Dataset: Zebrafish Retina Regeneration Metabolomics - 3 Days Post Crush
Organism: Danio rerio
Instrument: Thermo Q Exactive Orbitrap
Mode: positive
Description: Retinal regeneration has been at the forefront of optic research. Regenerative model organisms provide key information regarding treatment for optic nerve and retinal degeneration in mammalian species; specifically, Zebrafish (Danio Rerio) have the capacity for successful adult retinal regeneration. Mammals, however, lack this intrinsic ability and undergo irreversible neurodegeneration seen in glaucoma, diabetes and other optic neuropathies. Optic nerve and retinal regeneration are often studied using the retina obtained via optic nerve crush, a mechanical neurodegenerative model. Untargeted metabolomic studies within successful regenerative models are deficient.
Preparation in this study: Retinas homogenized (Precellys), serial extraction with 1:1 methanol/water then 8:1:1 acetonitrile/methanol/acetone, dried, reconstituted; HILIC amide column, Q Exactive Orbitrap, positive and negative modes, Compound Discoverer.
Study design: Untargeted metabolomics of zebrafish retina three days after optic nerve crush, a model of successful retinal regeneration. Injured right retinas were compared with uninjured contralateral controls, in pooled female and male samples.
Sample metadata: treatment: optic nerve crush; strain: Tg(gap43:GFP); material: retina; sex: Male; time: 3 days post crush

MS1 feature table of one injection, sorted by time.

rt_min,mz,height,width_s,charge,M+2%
4.18,304.103,1.4e6,7,1,-
4.18,341.062,1.1e6,7,1,9
4.18,127.070,6.3e5,7,-,-
4.18,110.035,5.8e5,13,-,-
4.18,175.036,5.7e5,8,-,-
4.18,315.204,5.3e5,3,-,-
4.18,69.687,5.2e5,7,-,-
4.18,454.155,5.0e5,6,-,-
4.18,468.959,4.5e5,7,3,-
4.18,347.157,3.1e5,4,-,-
4.18,297.127,3.0e5,10,-,-
4.18,191.010,2.7e5,8,-,-
4.18,115.123,2.0e5,25,-,-
4.18,235.108,1.7e5,6,-,-
4.18,365.028,1.5e5,7,-,-
4.18,272.160,1.3e5,5,-,-
4.20,176.071,9.2e5,5,-,-
4.20,756.254,5.3e5,5,1,-
4.20,196.108,5.2e5,5,-,-
4.20,483.634,5.1e5,6,3,-
4.20,256.209,4.0e5,6,2,-
4.20,374.157,3.8e5,5,-,-
4.20,316.198,2.8e5,3,-,-
4.20,322.211,2.7e5,4,-,-
4.20,716.434,2.5e5,7,2,-
4.20,118.086,2.4e5,7,-,-
4.20,151.087,2.1e5,4,-,-
4.20,694.923,2.0e5,8,-,-
4.20,172.108,1.8e5,4,-,-
4.20,463.283,1.5e5,9,-,-
4.22,152.064,3.5e5,8,-,-
4.22,124.097,1.8e5,58,-,-
4.22,476.137,1.7e5,8,-,-
4.22,167.093,1.4e5,6,-,-
4.22,738.448,1.4e5,7,-,-
4.22,244.144,1.4e5,7,-,-
4.22,159.149,1.3e5,4,-,-
4.22,131.107,1.3e5,48,-,-
4.23,337.169,2.4e6,5,1,-
4.23,216.105,1.3e6,5,-,-
4.23,498.310,6.7e5,6,3,-
4.23,745.221,3.6e5,12,-,-
4.23,132.102,3.3e5,8,-,-
4.23,169.088,2.6e5,5,-,-
4.23,329.133,2.6e5,7,-,-
4.23,212.102,2.1e5,6,-,-
4.23,219.124,1.6e5,5,-,-
4.23,169.122,1.3e5,176,-,-
4.25,94.066,7.1e5,8,-,-
4.25,512.985,5.1e5,7,3,-
4.25,237.134,2.9e5,5,-,-
4.25,179.114,2.1e5,6,-,-
4.25,113.071,2.1e5,7,-,-
4.27,304.212,1.0e6,6,-,-
4.27,333.116,6.4e5,8,-,-
4.27,195.124,4.1e5,5,-,-
4.27,419.774,3.7e5,4,2,-
4.27,280.185,1.9e5,4,-,-
4.29,190.144,1.2e6,53,1,-
4.29,193.097,4.3e5,5,-,-
4.29,171.113,3.4e5,8,-,-
4.29,138.066,2.7e5,6,-,-
4.29,120.095,2.0e5,5,-,-
4.29,534.096,1.6e5,4,-,-
4.29,148.087,1.6e5,6,-,-
4.29,570.282,1.5e5,4,-,-
4.29,450.148,1.5e5,7,-,-
4.29,72.081,1.5e5,13,-,-
4.29,550.070,1.4e5,4,-,-
4.29,347.070,1.4e5,5,-,-
4.29,513.809,1.3e5,7,2,-
4.30,90.092,2.6e6,7,1,-
4.30,196.020,4.7e5,5,-,-
4.30,527.661,4.4e5,6,3,-
4.30,116.082,4.1e5,5,-,-
4.30,355.098,2.9e5,5,-,-
4.30,204.134,2.6e5,45,-,-
4.30,211.994,1.9e5,6,-,-
4.30,282.192,1.7e5,4,-,-
4.30,353.083,1.5e5,4,-,-
4.30,472.130,1.4e5,4,-,-
4.30,464.101,1.3e5,4,-,-
4.32,161.092,2.9e6,5,1,-
4.32,147.076,2.4e6,5,-,-
4.32,144.066,1.4e6,6,1,6
4.32,74.061,1.1e6,8,-,-
4.32,294.861,9.0e5,6,3,-
4.32,542.336,3.1e5,6,3,-
4.32,271.178,3.0e5,6,-,-
4.32,102.055,2.9e5,6,-,-
4.32,130.050,2.2e5,5,-,-
4.34,151.074,1.4e6,5,-,-
4.34,302.196,1.3e6,9,1,-
4.34,202.033,9.6e5,5,-,-
4.34,198.106,5.1e5,5,-,-
4.34,311.117,4.9e5,5,-,-
4.34,204.049,4.4e5,5,-,-
4.34,262.008,3.6e5,4,-,-
4.34,169.058,3.2e5,4,-,-
4.34,368.173,1.3e5,5,-,-
4.36,235.119,2.7e6,5,-,-
4.36,154.097,1.1e6,4,-,-
4.36,263.142,8.6e5,5,-,-
4.36,300.180,3.8e5,7,-,-
4.36,191.048,3.8e5,4,-,-
4.36,557.011,2.5e5,5,3,-
4.36,183.064,2.2e5,8,-,-
4.36,154.086,2.1e5,14,-,-
4.36,142.948,1.9e5,4,-,-
4.36,307.122,1.8e5,5,-,-
4.36,185.128,1.6e5,4,-,-
4.36,90.055,1.3e5,6,-,-
4.37,441.788,1.7e6,6,2,-
4.37,217.097,8.6e5,4,-,-
4.37,124.076,7.8e5,6,-,-
4.37,80.948,6.7e5,8,-,-
4.37,112.896,5.1e5,8,-,-
4.37,329.149,5.0e5,5,-,-
4.37,190.014,4.8e5,5,-,-
4.37,521.657,4.6e5,4,-,-
4.37,211.996,4.0e5,7,-,-
4.37,258.108,3.9e5,7,-,-
4.37,175.086,3.8e5,4,-,-
4.37,96.922,3.8e5,8,-,-
4.37,137.060,3.2e5,6,-,-
4.37,156.051,2.8e5,6,-,-
4.37,276.217,2.8e5,4,-,-
4.37,156.077,2.6e5,51,-,-
4.37,140.082,2.4e5,4,-,-
4.37,138.122,2.4e5,6,-,-
4.37,98.919,1.7e5,4,-,-
4.37,173.128,1.6e5,6,-,-
4.39,129.041,1.5e6,5,-,-
4.39,168.113,5.2e5,3,-,-
4.39,250.190,4.3e5,7,-,-
4.39,304.165,3.9e5,6,-,-
4.39,82.945,3.5e5,8,-,-
4.39,198.862,1.6e5,5,-,-
4.41,293.191,1.1e6,6,-,-
4.41,87.721,2.8e5,8,-,-
4.41,256.820,1.5e5,5,-,-
4.42,87.720,3.2e5,4,-,-
4.42,87.720,2.5e5,6,-,-
4.42,91.866,2.4e5,10,-,-
4.42,87.718,2.1e5,4,-,-
4.44,207.207,5.6e5,8,-,-
4.44,104.705,3.3e5,12,-,-
4.44,87.723,3.2e5,6,-,-
4.44,103.513,2.9e5,9,-,-
4.44,104.706,2.4e5,12,-,-
4.44,789.525,2.4e5,8,-,-
4.44,789.504,2.4e5,10,-,-
4.44,87.725,1.7e5,8,-,-
4.46,316.102,2.6e5,14,-,-
4.46,87.724,1.9e5,5,-,-
4.48,177.087,5.0e5,4,-,-
4.48,251.047,1.6e5,13,-,-
4.48,333.299,1.3e5,6,-,-
4.49,104.116,7.8e5,10,-,-
4.49,265.154,7.0e5,7,-,-
4.49,323.153,4.5e5,3,-,-
4.49,417.234,2.4e5,13,-,-
4.49,87.721,2.1e5,6,-,-
4.51,220.083,1.2e6,7,-,-
4.51,104.119,1.0e6,10,-,-
4.51,104.124,4.3e5,12,-,-
4.51,239.090,4.0e5,9,-,-
4.51,104.137,3.9e5,7,-,-
4.51,334.113,3.5e5,7,-,-
4.51,444.056,2.4e5,12,-,-
4.51,713.066,2.3e5,7,-,-
4.51,214.089,2.3e5,40,-,-
4.51,711.069,1.7e5,9,-,-
4.53,389.253,1.4e6,5,-,-
4.53,128.018,4.6e5,8,-,-
4.53,292.443,2.8e5,4,-,-
4.53,338.050,2.2e5,10,-,-
4.55,254.161,2.8e6,4,1,-
4.55,243.684,1.5e6,3,-,-
4.55,148.133,7.5e5,8,-,-
4.55,221.113,1.8e5,4,-,-
4.56,159.092,1.7e6,6,-,-
4.56,146.060,1.6e6,5,1,-
4.56,132.081,9.0e5,6,-,-
4.56,144.081,6.0e5,6,-,-
4.56,166.134,5.9e5,5,-,-
4.56,118.065,5.4e5,6,-,-
4.56,206.094,5.3e5,6,-,-
4.56,290.189,5.0e5,5,3,-
4.56,130.065,4.0e5,6,-,-
4.56,203.081,3.4e5,4,-,-
4.56,170.060,3.3e5,6,-,-
4.56,143.073,2.7e5,5,-,-
4.56,310.122,2.5e5,7,-,-
4.56,189.068,2.4e5,6,-,-
4.56,340.047,2.2e5,14,-,-
4.56,456.793,2.1e5,9,-,-
4.56,175.071,1.5e5,4,-,-
4.58,483.646,1.5e6,4,3,-
4.58,434.780,1.1e6,7,2,-
